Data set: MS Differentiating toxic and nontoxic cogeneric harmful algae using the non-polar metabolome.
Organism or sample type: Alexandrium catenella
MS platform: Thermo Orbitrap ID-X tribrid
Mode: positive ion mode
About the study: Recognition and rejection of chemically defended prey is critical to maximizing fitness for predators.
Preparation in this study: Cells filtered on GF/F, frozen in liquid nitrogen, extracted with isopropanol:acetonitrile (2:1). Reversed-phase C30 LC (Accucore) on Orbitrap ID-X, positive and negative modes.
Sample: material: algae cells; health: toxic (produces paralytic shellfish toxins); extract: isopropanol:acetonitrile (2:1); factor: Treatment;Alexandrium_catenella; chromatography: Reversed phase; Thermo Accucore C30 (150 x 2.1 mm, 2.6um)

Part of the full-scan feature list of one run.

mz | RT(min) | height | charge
455.345 | 2.27 | 3.8e5 | 2
848.631 | 2.28 | 2.5e6 | 1
422.384 | 2.28 | 2.3e6 | 1
381.420 | 2.28 | 2.1e6 | 1
464.431 | 2.28 | 9.6e5 | 1
669.454 | 2.28 | 9.5e5 | 2
550.875 | 2.28 | 6.0e5 | 2
666.458 | 2.28 | 5.4e5 | 1
676.500 | 2.28 | 4.1e5 | -
377.326 | 2.28 | 3.9e6 | 1
804.605 | 2.28 | 3.4e6 | 1
854.555 | 2.28 | 1.8e6 | 1
625.428 | 2.28 | 1.3e6 | 2
399.308 | 2.28 | 1.1e6 | 1
647.441 | 2.28 | 1.1e6 | 2
370.332 | 2.28 | 9.0e5 | 1
636.447 | 2.28 | 6.5e5 | 1
783.552 | 2.28 | 5.8e5 | 1
568.442 | 2.28 | 5.6e5 | 1
765.457 | 2.28 | 4.7e5 | 1
786.552 | 2.28 | 4.5e5 | 1
284.295 | 2.28 | 4.3e5 | -
682.489 | 2.28 | 3.8e5 | 1
532.421 | 2.29 | 3.5e6 | 1
378.358 | 2.29 | 2.2e6 | 1
289.216 | 2.29 | 6.0e5 | -
1001.596 | 2.29 | 5.7e5 | 1
420.405 | 2.29 | 5.3e5 | -
488.794 | 2.29 | 4.9e5 | 2
786.537 | 2.29 | 4.7e5 | -
487.795 | 2.29 | 4.5e5 | 2
333.300 | 2.30 | 3.8e6 | 1
350.327 | 2.30 | 3.4e6 | 1
1008.589 | 2.30 | 2.2e6 | 1
581.401 | 2.30 | 1.5e6 | 2
603.415 | 2.30 | 1.4e6 | 2
355.282 | 2.30 | 1.4e6 | 1
818.505 | 2.30 | 6.6e5 | 1
528.862 | 2.30 | 6.4e5 | 2
524.416 | 2.30 | 5.5e5 | -
772.536 | 2.31 | 2.0e6 | 1
805.450 | 2.31 | 1.3e6 | 1
800.495 | 2.31 | 9.9e5 | 1
784.468 | 2.31 | 9.5e5 | 1
798.483 | 2.31 | 8.6e5 | -
289.274 | 2.31 | 7.6e5 | -
990.579 | 2.31 | 6.4e5 | 1
734.520 | 2.31 | 5.1e5 | -
311.256 | 2.31 | 5.0e5 | -
848.587 | 2.31 | 4.4e5 | -
823.461 | 2.31 | 4.0e5 | 1
427.303 | 2.32 | 2.4e6 | 1
818.578 | 2.32 | 2.4e6 | 1
1456.936 | 2.32 | 1.6e6 | 1
559.388 | 2.32 | 1.3e6 | 2
992.594 | 2.32 | 8.9e5 | 1
501.811 | 2.32 | 8.3e5 | 2
840.539 | 2.32 | 8.2e5 | 1
714.390 | 2.32 | 6.9e5 | 1
506.849 | 2.32 | 6.7e5 | 2
422.348 | 2.32 | 6.2e5 | -
540.387 | 2.32 | 6.0e5 | 1
502.810 | 2.32 | 5.8e5 | 2
599.410 | 2.32 | 5.6e5 | -
387.311 | 2.32 | 5.4e5 | 1
494.803 | 2.32 | 5.3e5 | -
1013.545 | 2.32 | 4.6e5 | 1
860.588 | 2.32 | 3.9e5 | -
1473.963 | 2.33 | 1.4e6 | 1
864.620 | 2.33 | 1.3e6 | 1
431.384 | 2.33 | 1.0e6 | -
537.375 | 2.33 | 9.5e5 | 2
1012.691 | 2.33 | 6.3e5 | 1
820.557 | 2.33 | 5.0e5 | -
633.455 | 2.33 | 4.9e5 | -
1440.913 | 2.33 | 4.6e5 | -
838.547 | 2.33 | 4.4e5 | 1
836.552 | 2.33 | 4.3e5 | -
1038.751 | 2.33 | 4.2e5 | 1
908.625 | 2.33 | 4.2e5 | 1
1056.717 | 2.33 | 4.1e5 | 1
484.836 | 2.33 | 3.9e5 | 2
480.390 | 2.33 | 3.8e5 | -
629.347 | 2.34 | 2.6e6 | 1
804.562 | 2.34 | 2.2e6 | 1
882.525 | 2.34 | 1.5e6 | 1
624.447 | 2.34 | 1.1e6 | -
734.463 | 2.34 | 1.0e6 | 1
515.362 | 2.34 | 9.1e5 | 2
776.510 | 2.34 | 8.6e5 | 1
968.665 | 2.34 | 8.3e5 | 1
862.604 | 2.34 | 6.9e5 | 1
802.547 | 2.34 | 6.8e5 | 1
790.526 | 2.34 | 6.4e5 | 1
354.337 | 2.34 | 5.6e5 | 1
762.515 | 2.34 | 5.0e5 | 1
413.374 | 2.34 | 4.1e5 | -
400.426 | 2.35 | 1.4e6 | 1
625.635 | 2.35 | 6.1e5 | -
335.303 | 2.35 | 5.4e5 | -
994.725 | 2.35 | 4.9e5 | 1
800.604 | 2.35 | 4.7e5 | 1
589.429 | 2.35 | 4.7e5 | 1
910.640 | 2.36 | 1.9e6 | 1
880.613 | 2.36 | 9.6e5 | 1
950.698 | 2.36 | 7.9e5 | -
414.442 | 2.36 | 6.8e5 | -
1260.011 | 2.37 | 1.5e6 | 1
906.672 | 2.37 | 1.1e6 | 1
952.687 | 2.37 | 8.9e5 | 1
938.672 | 2.37 | 7.0e5 | 1
923.635 | 2.37 | 5.4e5 | -
693.734 | 2.37 | 4.5e5 | -
980.718 | 2.38 | 3.0e6 | 1
862.646 | 2.38 | 1.9e6 | 1
836.586 | 2.38 | 1.3e6 | 1
1775.215 | 2.38 | 1.0e6 | 1
917.554 | 2.38 | 9.1e5 | 1
792.560 | 2.38 | 8.6e5 | 1
524.452 | 2.38 | 8.1e5 | -
861.588 | 2.39 | 1.4e6 | 1
807.556 | 2.39 | 1.2e6 | 1
843.577 | 2.39 | 9.7e5 | 1
825.567 | 2.39 | 9.3e5 | 1
850.603 | 2.39 | 6.5e5 | 1
1239.844 | 2.39 | 6.1e5 | 1
704.508 | 2.39 | 5.8e5 | -
480.426 | 2.39 | 5.2e5 | -
748.407 | 2.39 | 4.4e5 | 1
501.376 | 2.40 | 4.2e6 | 1
818.620 | 2.40 | 1.6e6 | 1
1010.656 | 2.40 | 1.1e6 | 1
545.402 | 2.40 | 1.0e6 | -
435.368 | 2.40 | 7.4e5 | 1
748.534 | 2.40 | 5.9e5 | 1
720.505 | 2.40 | 4.5e5 | -
173.448 | 2.40 | 4.5e5 | -
831.466 | 2.40 | 4.1e5 | 1
849.476 | 2.40 | 3.8e5 | -
474.379 | 2.40 | 3.8e5 | -
685.577 | 2.40 | 2.9e6 | -
815.527 | 2.40 | 1.8e6 | 1
846.573 | 2.40 | 1.2e6 | 1
844.521 | 2.40 | 1.1e6 | 1
779.549 | 2.40 | 9.3e5 | 1
348.311 | 2.40 | 9.0e5 | -
798.573 | 2.40 | 8.9e5 | 1
340.394 | 2.40 | 8.4e5 | -
828.547 | 2.40 | 8.1e5 | 1
848.588 | 2.40 | 7.8e5 | 1
676.478 | 2.40 | 6.5e5 | -
1360.070 | 2.40 | 6.1e5 | 1
1015.612 | 2.40 | 6.0e5 | 1
823.575 | 2.40 | 5.6e5 | 1
376.319 | 2.40 | 5.5e5 | -
707.503 | 2.40 | 5.3e5 | 1
819.497 | 2.40 | 4.9e5 | 1
775.471 | 2.40 | 4.7e5 | -
820.482 | 2.40 | 4.5e5 | -
731.445 | 2.40 | 4.4e5 | -
479.334 | 2.40 | 4.3e5 | -
687.418 | 2.40 | 4.3e5 | -
826.510 | 2.40 | 4.2e5 | 1
722.520 | 2.40 | 4.1e5 | 1
814.583 | 2.40 | 4.1e5 | -
784.578 | 2.40 | 3.8e5 | -
713.511 | 2.41 | 4.3e6 | 1
353.266 | 2.41 | 3.5e6 | 1
708.543 | 2.41 | 3.3e6 | -
703.588 | 2.41 | 2.1e6 | -
774.594 | 2.41 | 2.0e6 | 1
374.307 | 2.41 | 1.8e6 | 1
427.195 | 2.41 | 1.7e6 | 1
331.284 | 2.41 | 1.6e6 | 1
406.329 | 2.41 | 1.6e6 | 1
712.515 | 2.41 | 1.3e6 | -
313.274 | 2.41 | 1.2e6 | 1
533.255 | 2.41 | 1.2e6 | 1
846.536 | 2.41 | 1.0e6 | 1
683.543 | 2.41 | 8.5e5 | -
920.586 | 2.41 | 8.0e5 | 1
864.583 | 2.41 | 6.4e5 | 1
811.520 | 2.41 | 4.7e5 | -
173.449 | 2.41 | 4.3e5 | -
373.311 | 2.41 | 4.1e5 | -
809.567 | 2.41 | 3.9e5 | -
603.444 | 2.41 | 3.8e5 | 1
391.342 | 2.42 | 2.8e6 | 1
735.523 | 2.42 | 1.2e6 | 1
833.481 | 2.42 | 9.5e5 | 1
582.407 | 2.42 | 9.4e5 | -
828.526 | 2.42 | 7.6e5 | 1
714.605 | 2.42 | 6.8e5 | -
732.616 | 2.42 | 6.4e5 | 1
674.463 | 2.42 | 5.8e5 | 1
713.584 | 2.42 | 5.7e5 | -
845.593 | 2.42 | 5.4e5 | 1
902.529 | 2.42 | 5.0e5 | 1
626.484 | 2.42 | 4.6e5 | -
415.237 | 2.42 | 4.2e5 | -
810.574 | 2.42 | 3.9e5 | -
828.562 | 2.42 | 3.8e5 | -
730.568 | 2.43 | 3.0e6 | 1
691.497 | 2.43 | 1.1e6 | 1
654.436 | 2.43 | 7.8e5 | 1
659.392 | 2.43 | 6.3e5 | 1
436.400 | 2.43 | 4.9e5 | -
827.582 | 2.43 | 4.8e5 | 1
964.724 | 2.43 | 4.8e5 | 1
809.572 | 2.43 | 3.8e5 | -
250.178 | 2.43 | 3.8e5 | -
643.436 | 2.44 | 3.3e6 | 1
628.195 | 2.44 | 2.8e6 | 1
408.308 | 2.44 | 2.6e6 | 1
908.661 | 2.44 | 2.5e6 | 1
625.425 | 2.44 | 2.4e6 | 1
565.404 | 2.44 | 1.4e6 | 1
950.708 | 2.44 | 9.3e5 | 1
812.589 | 2.44 | 8.8e5 | 1
940.651 | 2.44 | 4.5e5 | 1
226.180 | 2.44 | 4.0e5 | -
702.552 | 2.44 | 3.8e5 | -
364.342 | 2.45 | 4.3e6 | 1
347.316 | 2.45 | 4.1e6 | 1
918.609 | 2.45 | 2.8e6 | 1
369.298 | 2.45 | 1.7e6 | 1
902.614 | 2.45 | 1.7e6 | 1
1002.680 | 2.45 | 1.1e6 | 1
338.342 | 2.45 | 9.5e5 | -
228.196 | 2.45 | 9.1e5 | 1
900.598 | 2.45 | 7.3e5 | 1
740.552 | 2.45 | 7.0e5 | 1
706.432 | 2.45 | 6.5e5 | 1
643.397 | 2.45 | 6.3e5 | -
647.471 | 2.45 | 4.7e5 | -
960.633 | 2.46 | 4.3e6 | 1
818.578 | 2.46 | 4.0e6 | 1
802.583 | 2.46 | 3.5e6 | 1
392.373 | 2.46 | 1.6e6 | 1
800.567 | 2.46 | 1.3e6 | 1
430.353 | 2.46 | 9.2e5 | 1
384.347 | 2.46 | 8.2e5 | -
608.473 | 2.46 | 6.9e5 | -
434.420 | 2.46 | 6.8e5 | 1
915.596 | 2.46 | 6.7e5 | 1
561.418 | 2.46 | 4.4e5 | -
1016.695 | 2.46 | 3.9e5 | -
610.489 | 2.46 | 3.8e5 | 1
641.381 | 2.46 | 3.8e5 | -
303.289 | 2.47 | 9.6e5 | -
926.635 | 2.47 | 7.6e5 | 1
325.271 | 2.47 | 4.0e5 | -
696.526 | 2.48 | 1.1e6 | 1
564.447 | 2.48 | 4.0e5 | -
866.578 | 2.48 | 4.0e5 | 1
742.526 | 2.48 | 4.0e5 | 1
902.395 | 2.49 | 1.7e6 | 1
883.570 | 2.49 | 1.5e6 | -
878.614 | 2.49 | 1.1e6 | 1
906.645 | 2.49 | 1.0e6 | 1
972.473 | 2.49 | 8.3e5 | 1
664.478 | 2.49 | 8.3e5 | 1
429.405 | 2.49 | 6.6e5 | -
409.452 | 2.49 | 6.1e5 | 1
559.418 | 2.49 | 3.9e5 | -
904.594 | 2.50 | 2.7e6 | -
930.426 | 2.50 | 1.2e6 | 1
764.487 | 2.50 | 8.0e5 | 1
986.488 | 2.50 | 5.4e5 | 1
688.494 | 2.50 | 5.3e5 | 1
906.600 | 2.50 | 4.4e5 | -
885.368 | 2.50 | 4.0e5 | 1
406.217 | 2.51 | 1.8e6 | -
566.463 | 2.51 | 8.8e5 | 1
876.662 | 2.51 | 4.0e5 | 1
816.541 | 2.51 | 3.9e5 | 1
471.452 | 2.51 | 3.8e5 | -
788.567 | 2.51 | 3.8e6 | 1
431.384 | 2.51 | 3.0e6 | 1
652.500 | 2.51 | 1.5e6 | 1
515.392 | 2.51 | 7.3e5 | 1
710.541 | 2.51 | 4.2e5 | -
487.447 | 2.51 | 4.1e5 | -
868.570 | 2.52 | 1.5e6 | 1
473.431 | 2.52 | 9.2e5 | 1
538.468 | 2.52 | 7.0e5 | 1
756.541 | 2.52 | 6.3e5 | -
832.636 | 2.52 | 4.2e5 | 1
430.364 | 2.52 | 4.0e5 | 1
452.494 | 2.52 | 3.8e5 | -
784.476 | 2.52 | 3.8e5 | 1
780.541 | 2.53 | 8.4e5 | 1
852.620 | 2.54 | 1.2e6 | 1
728.510 | 2.54 | 5.4e5 | 1
814.568 | 2.54 | 5.3e5 | 1
742.583 | 2.54 | 5.1e5 | 1
666.515 | 2.54 | 4.3e5 | 1
716.510 | 2.55 | 2.0e6 | 1
494.442 | 2.55 | 1.5e6 | 1
471.366 | 2.55 | 1.3e6 | 1
608.473 | 2.55 | 1.3e6 | 1
449.384 | 2.55 | 8.1e5 | 1
788.609 | 2.55 | 5.3e5 | 1
536.489 | 2.55 | 4.8e5 | -
414.358 | 2.55 | 4.8e5 | -
522.436 | 2.56 | 1.1e6 | 1
492.462 | 2.56 | 8.9e5 | 1
744.584 | 2.56 | 6.4e5 | 1
386.327 | 2.56 | 5.7e5 | 1
622.489 | 2.56 | 5.3e5 | -
312.326 | 2.57 | 3.1e6 | 1
405.357 | 2.57 | 2.2e6 | 1
450.415 | 2.57 | 1.5e6 | 1
819.523 | 2.57 | 6.8e5 | 1
427.339 | 2.58 | 1.9e6 | 1
830.578 | 2.58 | 1.0e6 | 1
790.547 | 2.58 | 8.7e5 | 1
700.557 | 2.58 | 6.2e5 | 1
802.477 | 2.58 | 5.7e5 | 1
850.603 | 2.58 | 5.2e5 | 1
905.597 | 2.59 | 1.7e6 | -
926.636 | 2.59 | 1.2e6 | 1
848.588 | 2.59 | 9.0e5 | 1
605.420 | 2.59 | 5.3e5 | 1
1876.576 | 2.59 | 3.8e5 | -
1875.071 | 2.60 | 3.8e6 | 1
728.567 | 2.60 | 3.1e6 | 1
974.583 | 2.60 | 2.6e6 | 1
830.563 | 2.60 | 1.7e6 | 1
950.564 | 2.60 | 1.4e6 | -
1880.026 | 2.60 | 1.0e6 | 1
813.536 | 2.60 | 8.1e5 | 1
835.518 | 2.60 | 5.5e5 | -
807.523 | 2.60 | 4.8e5 | -
967.482 | 2.60 | 3.9e5 | 1
766.526 | 2.61 | 3.2e6 | 1
656.531 | 2.61 | 8.5e5 | 1
546.437 | 2.61 | 7.5e5 | -
972.549 | 2.61 | 6.9e5 | 1
756.562 | 2.61 | 4.8e5 | -
1016.631 | 2.61 | 4.8e5 | 1
896.555 | 2.61 | 4.1e5 | 1
378.358 | 2.62 | 3.2e6 | 1
361.331 | 2.62 | 2.4e6 | 1
749.797 | 2.62 | 1.1e6 | 1
383.313 | 2.62 | 1.0e6 | 1
856.578 | 2.62 | 8.0e5 | 1
846.573 | 2.62 | 6.6e5 | -
807.560 | 2.62 | 5.2e5 | -
450.379 | 2.62 | 4.9e5 | -
437.345 | 2.62 | 4.8e5 | -
448.436 | 2.62 | 4.7e5 | -
725.521 | 2.62 | 4.6e5 | 2
703.508 | 2.62 | 4.5e5 | 2
564.447 | 2.62 | 4.4e5 | 1
1019.495 | 2.62 | 4.2e5 | 1
828.547 | 2.62 | 3.9e5 | -
1030.646 | 2.62 | 3.9e5 | -
726.672 | 2.62 | 3.8e5 | 1
912.619 | 2.62 | 3.8e5 | -
455.334 | 2.62 | 1.5e6 | 1
406.389 | 2.62 | 1.2e6 | 1
612.505 | 2.62 | 1.1e6 | 1
386.411 | 2.62 | 1.1e6 | -
762.552 | 2.62 | 7.3e5 | 1
806.557 | 2.62 | 6.1e5 | -
745.559 | 2.62 | 4.2e5 | -
363.335 | 2.63 | 4.3e6 | 1
478.410 | 2.63 | 1.8e6 | 1
385.390 | 2.63 | 1.5e6 | 1
843.558 | 2.63 | 1.5e6 | 1
753.612 | 2.63 | 1.3e6 | 1
478.389 | 2.63 | 1.3e6 | -
414.442 | 2.63 | 1.0e6 | -
643.436 | 2.63 | 8.3e5 | 1
492.405 | 2.63 | 7.4e5 | 1
399.406 | 2.63 | 5.2e5 | -
681.495 | 2.63 | 4.2e5 | -
826.604 | 2.64 | 3.4e6 | 1
703.680 | 2.64 | 3.1e6 | 1
284.295 | 2.64 | 1.3e6 | 1
1044.026 | 2.64 | 1.2e6 | 1
702.214 | 2.64 | 9.8e5 | 1
806.533 | 2.64 | 9.4e5 | 1
317.305 | 2.64 | 8.8e5 | -
342.350 | 2.64 | 8.4e5 | 1
704.510 | 2.64 | 7.2e5 | 1
936.569 | 2.64 | 7.0e5 | -
624.640 | 2.64 | 5.5e5 | -
659.482 | 2.64 | 5.3e5 | -
483.366 | 2.64 | 4.3e5 | -
805.566 | 2.65 | 1.6e6 | -
854.635 | 2.65 | 1.1e6 | 1
568.478 | 2.65 | 8.6e5 | 1
790.547 | 2.65 | 6.9e5 | -
822.529 | 2.65 | 5.5e5 | -
810.573 | 2.65 | 4.7e5 | -
1271.886 | 2.65 | 4.6e5 | 1
335.258 | 2.65 | 4.3e5 | -
343.263 | 2.65 | 4.2e5 | -
